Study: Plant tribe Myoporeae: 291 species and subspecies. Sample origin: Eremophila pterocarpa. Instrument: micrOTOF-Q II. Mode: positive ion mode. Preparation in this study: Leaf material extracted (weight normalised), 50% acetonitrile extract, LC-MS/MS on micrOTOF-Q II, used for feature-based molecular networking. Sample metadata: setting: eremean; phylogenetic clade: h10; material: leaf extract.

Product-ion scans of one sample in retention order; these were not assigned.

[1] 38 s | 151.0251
66.019/23,67.019/7,68.981/100,69.983/24,70.978/12,82.014/22,86.991/24,87.993/4,88.991/3,96.989/10,100.024/9,105.005/8,110.009/45,111.010/13,112.005/3,128.019/25,129.016/7,130.014/4

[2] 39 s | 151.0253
66.019/28,67.018/4,68.016/5,68.981/100,69.984/9,70.980/12,82.013/22,84.012/5,86.993/21,87.993/5,88.991/5,96.987/12,100.025/4,110.009/56,111.010/7,112.005/6,128.019/21,129.021/5

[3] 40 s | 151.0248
66.019/28,67.020/5,68.014/2,68.981/100,69.983/12,70.979/8,82.014/23,83.013/3,86.992/20,87.992/3,88.990/3,96.988/10,100.026/3,110.009/47,111.012/5,112.004/4,128.020/24,129.021/5

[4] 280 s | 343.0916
117.033/4,145.028/29,146.032/4,149.058/2,177.054/100,178.057/15

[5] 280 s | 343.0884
117.037/4,145.029/27,146.033/3,149.058/2,177.053/100,178.058/12

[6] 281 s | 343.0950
117.033/4,145.029/27,146.031/3,149.060/3,177.055/100,178.057/11

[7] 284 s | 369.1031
89.039/3,117.034/4,145.029/20,146.032/2,177.055/100,178.058/14,195.063/2

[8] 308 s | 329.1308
79.053/13,81.069/100,82.074/8,91.053/4,93.072/6,95.090/6,107.082/7,121.074/4,125.060/11,145.064/12,149.059/5,167.073/29,168.074/6

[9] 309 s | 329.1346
79.053/22,81.069/100,82.074/7,93.069/10,93.093/7,121.067/18,121.120/9,131.087/5,145.064/17,145.098/6,159.075/7,167.071/37,184.143/5,185.148/5,189.970/5

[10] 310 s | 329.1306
79.055/13,81.071/100,82.071/8,93.069/8,107.051/4,121.066/12,125.058/8,145.070/8,146.075/5,149.061/4,167.070/28,168.069/5,183.115/5

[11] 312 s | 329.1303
77.041/4,79.054/19,81.070/100,82.073/6,93.070/10,94.068/4,107.049/7,107.085/4,119.049/4,121.065/10,125.059/11,132.103/3,143.094/4,145.069/13,149.061/10,157.110/4,167.071/41,201.122/5

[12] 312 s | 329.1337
79.056/14,81.069/100,82.073/6,93.070/14,107.049/6,121.062/15,125.060/10,133.111/3,139.070/4,145.065/16,149.058/12,149.097/3,150.067/4,167.070/44,168.074/10,169.097/4,170.100/3,183.113/6

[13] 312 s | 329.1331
79.054/13,81.069/100,82.086/6,93.070/10,121.062/11,125.061/9,129.099/3,143.088/4,145.068/14,149.057/7,167.071/35,168.076/5,169.103/4,183.126/3,188.118/3,229.119/3,265.140/3

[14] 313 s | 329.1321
79.054/20,81.070/100,82.080/4,91.057/3,93.070/5,97.066/3,107.048/3,107.085/4,119.085/4,121.067/10,125.061/7,145.068/10,149.058/4,167.069/27,168.092/6,249.129/3

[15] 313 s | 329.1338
79.052/15,81.070/100,82.072/5,93.072/7,107.090/3,119.090/2,121.066/5,125.061/8,127.045/3,133.102/6,145.065/11,145.105/2,146.070/2,167.069/27,183.123/3,201.128/3,212.135/3,230.159/3

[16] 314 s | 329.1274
79.054/15,80.056/3,81.070/100,82.073/9,93.071/4,119.085/3,121.067/10,125.060/8,133.096/5,145.065/9,149.060/4,165.056/3,167.069/35,168.067/6,195.148/3,201.123/3

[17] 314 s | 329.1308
79.054/18,81.069/100,82.073/8,93.071/7,95.060/3,107.048/5,121.065/9,125.061/16,133.103/2,135.131/4,145.068/6,149.059/5,167.070/30,171.155/4,175.110/3,183.112/7,229.119/6

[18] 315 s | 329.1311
79.055/21,81.069/100,82.072/12,83.047/5,84.054/3,93.069/13,105.067/3,107.048/4,121.064/13,125.059/7,145.067/14,146.067/4,149.057/5,153.067/5,167.070/37,168.075/5,201.082/4,311.130/4

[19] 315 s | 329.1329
79.053/11,81.070/100,82.071/6,91.055/3,93.077/4,107.045/4,120.094/4,121.069/10,125.058/11,145.067/10,145.095/5,149.058/6,167.070/34,168.075/5,171.116/4,183.114/4,201.138/5,212.100/4

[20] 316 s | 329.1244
67.052/3,79.054/15,81.070/100,82.073/8,93.071/6,95.099/3,119.093/3,121.064/11,121.106/3,125.059/7,139.073/5,145.068/11,146.067/3,149.061/7,167.070/32,168.071/3,183.119/4,211.119/3

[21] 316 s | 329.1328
79.053/25,81.070/100,82.073/7,93.068/11,105.066/5,107.048/6,121.065/9,121.105/4,125.059/9,145.069/14,149.062/5,150.062/3,157.107/4,167.069/46,168.060/4,168.091/4,183.108/5,229.121/4

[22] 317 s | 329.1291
67.059/2,79.056/18,81.070/100,82.074/2,93.070/7,97.021/3,107.049/2,119.088/3,121.065/8,121.099/5,125.059/5,139.075/4,143.105/5,145.069/8,145.098/5,167.073/25,168.074/6,187.114/3

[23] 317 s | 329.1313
69.040/3,79.056/9,81.070/100,82.074/12,82.104/4,93.071/9,95.051/3,107.047/4,119.086/4,121.064/10,121.100/5,125.058/9,145.067/13,145.098/6,167.070/39,168.079/4,169.102/5,183.119/4

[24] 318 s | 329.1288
79.055/16,81.070/100,82.073/5,83.054/2,93.069/8,121.069/8,125.062/3,139.077/4,145.066/8,145.108/3,146.070/5,149.059/4,155.088/3,167.070/26,168.076/5,169.100/4,170.098/3,229.127/5

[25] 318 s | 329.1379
79.053/14,81.070/100,82.073/5,93.070/10,107.049/3,121.064/11,125.060/13,143.087/4,145.067/12,149.058/6,167.072/35,168.074/9,169.108/3,173.129/3,184.118/3,201.129/6

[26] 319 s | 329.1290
79.053/20,81.070/100,82.073/4,83.047/3,91.061/3,93.070/9,107.050/3,120.095/3,121.067/11,122.101/3,125.059/16,144.100/3,144.998/3,145.067/11,149.060/8,157.103/3,167.070/34,201.146/3

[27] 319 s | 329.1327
79.055/17,81.069/100,82.074/4,91.062/2,93.070/9,105.066/4,107.051/2,121.062/16,125.060/12,139.073/4,143.080/2,145.068/13,149.061/3,159.110/3,167.069/34,168.080/4,169.071/2,185.128/5

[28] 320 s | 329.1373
79.054/14,81.070/100,82.073/3,93.072/9,121.063/9,125.061/11,129.065/3,145.067/16,145.098/6,149.058/6,159.122/3,167.069/41,168.071/6,170.110/3,183.117/4,185.132/3,201.125/4,229.122/4

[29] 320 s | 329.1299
79.055/16,81.069/100,82.075/5,93.069/7,107.047/6,121.064/8,121.102/2,122.071/2,125.060/4,143.090/2,145.068/9,149.062/6,167.071/31,168.085/3,171.115/2,183.121/3

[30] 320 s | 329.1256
79.054/14,81.070/100,82.075/6,93.071/10,121.063/9,121.095/2,125.058/6,139.076/4,145.069/11,149.059/7,156.131/2,167.072/29,168.072/11,169.099/3,183.116/4,202.129/3,230.120/3,272.120/2

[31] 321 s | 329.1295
79.054/24,81.069/100,82.071/4,93.067/6,97.064/3,106.074/2,107.048/3,107.084/3,121.065/10,125.059/7,139.070/3,145.066/6,149.060/4,167.069/21,169.099/3,170.108/2,201.124/2,229.122/3

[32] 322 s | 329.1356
77.038/3,79.054/14,81.070/100,82.074/7,93.070/4,107.049/6,121.064/7,121.100/5,125.060/11,143.091/3,145.068/11,145.103/6,149.059/5,167.070/33,168.078/4,179.073/3,201.130/5,202.155/4

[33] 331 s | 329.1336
77.039/5,79.055/15,81.070/100,82.071/4,93.069/7,107.049/3,121.065/13,125.056/13,129.071/2,143.082/2,145.068/10,146.077/5,149.053/4,157.098/3,167.070/26,168.084/2,177.103/2,229.126/2

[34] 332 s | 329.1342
79.055/26,81.070/100,82.073/10,93.073/7,105.071/3,121.064/9,121.101/3,125.058/8,129.056/3,145.067/11,145.098/3,149.059/5,167.072/29,168.076/5,175.071/3,177.132/3,183.122/3,229.122/5

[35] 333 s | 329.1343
79.054/12,81.070/100,82.073/5,83.045/3,93.069/11,105.075/3,121.066/7,121.092/3,125.060/10,145.068/10,145.105/4,149.057/9,157.102/4,167.069/33,173.124/3,177.051/3,183.116/5,229.131/2

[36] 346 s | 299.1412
83.048/100,84.050/7,85.064/19,97.029/12,97.064/6,119.070/5,135.068/4,137.067/5,155.070/11,201.083/9,226.057/4

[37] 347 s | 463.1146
303.042/8,313.070/100,314.072/19,343.082/99,344.094/19,353.102/15,367.081/82,368.079/19,379.079/11,381.087/10,391.072/17,397.097/18,409.090/40,410.096/10,427.103/47,428.110/12,445.115/16,446.113/9

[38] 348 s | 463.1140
313.070/94,314.078/13,325.071/8,339.081/8,343.081/100,344.082/25,353.103/8,367.081/63,368.081/14,379.082/10,381.097/8,397.094/20,398.103/11,409.093/44,410.086/9,427.101/31,428.102/12,445.111/11

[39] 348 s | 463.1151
301.070/5,313.072/78,314.078/10,343.079/100,344.082/16,353.103/6,367.079/44,368.088/10,379.078/12,381.094/10,391.076/11,397.092/18,398.100/7,409.090/28,410.097/7,427.101/33,428.106/9,445.111/11

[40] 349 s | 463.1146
313.072/100,314.075/20,325.068/8,343.083/97,344.083/17,353.101/13,367.082/65,368.085/9,379.084/9,381.096/15,391.080/11,397.102/23,398.092/7,409.091/43,410.095/8,427.098/49,428.101/12,445.121/15

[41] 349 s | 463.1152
313.072/88,314.073/16,339.082/5,343.080/100,344.083/23,353.102/8,367.081/45,368.086/12,379.081/12,381.090/10,391.072/9,397.093/26,398.099/6,409.089/39,410.097/9,427.101/35,428.110/10,445.109/14

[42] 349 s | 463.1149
301.072/5,313.069/84,314.072/18,325.071/7,343.081/100,344.083/18,353.099/13,367.081/51,368.091/10,379.080/13,381.096/8,391.081/11,397.093/17,409.092/36,410.095/11,427.105/31,428.101/6,445.111/13

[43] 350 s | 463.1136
313.072/82,314.074/16,325.070/6,343.082/100,344.085/16,353.103/9,367.081/53,368.087/11,379.080/15,381.095/8,391.086/14,397.092/16,398.099/6,409.092/38,410.095/13,427.101/44,428.103/9,445.118/8

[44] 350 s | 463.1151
303.048/5,313.070/89,314.073/14,325.069/7,343.082/100,344.085/19,353.108/9,367.084/46,368.081/16,379.082/12,381.099/8,391.079/11,397.096/19,409.089/44,410.100/9,427.104/37,428.099/7,445.115/8

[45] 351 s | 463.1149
303.050/5,313.070/70,314.072/14,343.082/100,344.086/16,353.103/9,367.081/53,368.084/11,379.078/12,381.093/7,391.081/11,397.093/17,409.093/33,410.099/7,427.103/31,428.114/6,445.112/12,446.107/6

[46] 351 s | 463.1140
301.065/6,313.071/92,314.077/15,343.082/100,344.085/21,345.087/6,353.097/12,367.082/58,368.088/12,379.081/13,381.097/6,391.081/11,397.091/25,409.091/34,410.094/12,427.101/40,428.101/14,445.117/14

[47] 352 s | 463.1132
313.070/77,314.074/18,325.073/7,343.081/100,344.084/20,353.107/11,367.081/54,368.082/13,379.081/13,381.096/7,391.083/10,397.094/18,398.091/5,409.091/35,410.097/10,427.104/39,428.106/9,445.112/9

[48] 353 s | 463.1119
301.071/6,313.068/88,314.072/14,343.083/100,344.084/14,353.102/10,367.081/55,368.081/16,379.080/11,381.100/8,391.079/11,397.087/16,409.090/36,410.091/12,427.103/35,428.104/9,445.113/12,446.114/5

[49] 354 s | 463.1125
313.071/73,314.075/13,325.073/4,343.081/100,344.083/19,353.101/11,367.080/45,368.081/9,379.078/12,381.092/7,391.084/10,397.092/22,398.102/4,409.091/33,410.099/5,427.101/42,428.103/8,445.108/9

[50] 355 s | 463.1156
301.067/6,313.070/84,314.074/12,339.078/6,343.080/100,344.083/21,353.106/9,367.083/50,368.083/11,379.077/13,381.097/7,391.085/8,397.093/14,409.088/43,410.099/9,427.102/37,428.106/7,445.112/14

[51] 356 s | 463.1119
301.066/5,313.073/69,314.073/14,339.085/5,343.082/100,344.086/16,353.104/9,367.082/46,368.088/10,379.080/11,381.089/5,391.079/10,397.087/20,409.093/30,410.097/9,427.104/32,428.108/6,445.108/11

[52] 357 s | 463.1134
301.071/6,313.070/73,314.076/12,339.080/5,343.079/100,344.084/16,353.105/8,367.081/49,368.082/11,379.081/11,381.096/8,391.079/8,397.087/15,409.089/33,410.090/6,427.101/33,428.105/9,445.110/11

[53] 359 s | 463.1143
301.066/5,313.070/72,314.076/14,343.081/100,344.084/18,353.100/9,367.081/52,368.085/12,379.082/11,381.102/6,391.077/8,397.089/22,398.096/4,409.092/34,410.099/8,427.102/37,428.104/9,445.111/13

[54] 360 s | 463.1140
301.066/4,313.071/79,314.073/16,343.080/100,344.086/15,353.100/8,367.082/57,368.085/11,379.081/12,381.095/6,391.083/6,397.093/14,398.095/6,409.090/37,410.093/6,427.102/33,428.110/10,445.113/13

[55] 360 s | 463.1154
313.071/85,314.074/13,325.074/5,343.081/100,344.083/19,353.098/10,367.082/51,368.084/12,379.086/8,381.095/5,391.085/7,397.092/19,398.097/4,409.093/36,410.101/8,427.101/31,428.104/9,445.112/15

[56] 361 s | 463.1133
313.070/74,314.074/12,325.068/5,343.081/100,344.082/17,353.103/11,367.082/48,368.085/11,379.079/10,381.096/7,391.079/6,397.090/19,398.093/5,409.091/38,410.094/8,427.101/35,428.103/8,445.113/12

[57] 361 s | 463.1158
313.070/86,314.072/17,325.072/5,343.081/100,344.085/17,353.103/11,367.081/55,368.085/9,379.084/10,381.101/5,391.085/10,397.091/19,398.093/4,409.091/37,410.097/7,427.103/32,428.109/9,445.110/13

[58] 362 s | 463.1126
313.069/74,314.073/13,325.070/5,343.080/100,344.084/16,353.099/8,367.081/47,368.085/10,379.082/9,381.096/6,391.080/9,397.092/14,398.095/6,409.090/28,410.096/6,427.100/35,428.107/6,445.112/8

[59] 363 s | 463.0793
313.070/87,314.076/19,343.082/100,344.086/17,353.099/10,367.079/50,368.091/10,379.082/11,381.096/6,391.084/10,397.092/22,398.094/5,409.093/40,410.095/9,427.105/35,428.099/11,445.117/12,446.114/6

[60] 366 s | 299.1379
67.053/5,83.049/100,84.055/12,85.064/11,91.056/5,95.048/8,95.091/6,97.027/9,97.059/7,107.084/6,141.056/8,155.070/8,159.151/6,201.073/5

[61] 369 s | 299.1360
83.048/100,84.050/8,85.034/4,85.065/11,93.073/3,97.032/6,97.064/12,115.036/4,141.051/6,155.071/6,165.093/3,183.065/8

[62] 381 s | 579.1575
85.027/4,129.054/3,147.055/4,151.066/3,207.066/7,271.059/100,272.065/11,273.061/2,369.135/2,433.110/39,434.118/11

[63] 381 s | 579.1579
71.051/4,85.030/5,129.058/5,207.071/6,271.061/100,272.068/16,273.069/3,287.087/3,340.077/3,433.114/34,434.119/7,434.293/2,543.062/2

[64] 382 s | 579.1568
71.048/3,85.029/12,129.054/7,153.021/4,207.063/5,271.061/100,272.063/15,433.112/51,434.132/7

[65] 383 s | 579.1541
85.028/6,129.051/5,181.047/4,205.134/3,207.067/7,271.062/100,272.067/18,313.059/4,353.142/4,420.124/4,433.116/34,434.103/7,435.107/4,453.250/4

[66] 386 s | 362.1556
79.053/7,83.047/8,93.071/7,121.065/18,125.058/12,149.056/12,150.065/5,163.078/5,167.070/100,168.075/9,169.091/5

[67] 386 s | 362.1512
79.053/15,121.066/16,125.058/10,135.117/5,149.057/15,167.071/100,168.070/12,201.132/6,205.097/5

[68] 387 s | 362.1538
79.052/13,93.069/4,121.064/19,125.060/11,149.062/11,167.069/100,168.076/9

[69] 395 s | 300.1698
79.055/17,83.049/12,93.069/8,107.089/5,114.053/7,121.068/6,125.057/11,149.060/16,163.077/6,167.070/100,167.122/9,168.074/11

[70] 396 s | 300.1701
79.053/13,81.079/3,83.049/17,95.051/3,105.065/3,119.089/5,121.063/10,125.059/6,143.084/4,145.059/3,149.060/13,150.108/3,163.075/5,167.071/100,168.074/13,169.065/3,191.112/3,272.901/3

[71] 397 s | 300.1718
69.034/2,77.055/2,79.053/12,83.050/9,93.069/5,105.052/2,107.050/5,111.051/3,121.063/11,125.060/10,149.060/6,153.094/2,165.086/2,167.070/100,168.075/6,191.076/4

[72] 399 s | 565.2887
83.048/3,163.086/3,167.070/100,168.069/7,177.052/5,179.096/2,209.083/6,225.109/3,247.131/3,265.143/55,266.150/10,267.152/2,283.151/4,482.328/3

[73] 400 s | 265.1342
69.033/23,79.054/65,83.049/100,91.055/25,93.070/58,107.048/14,107.084/17,117.070/35,119.050/10,119.084/28,121.063/94,125.060/43,135.081/14,145.065/21,147.080/11,149.061/27,163.077/18,167.071/95

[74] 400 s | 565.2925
79.053/3,83.051/8,125.067/3,151.076/3,167.070/100,168.076/15,177.061/3,207.058/3,207.101/3,209.083/3,227.095/2,265.144/53,266.150/13,266.255/2,267.157/3,351.121/2,357.696/3
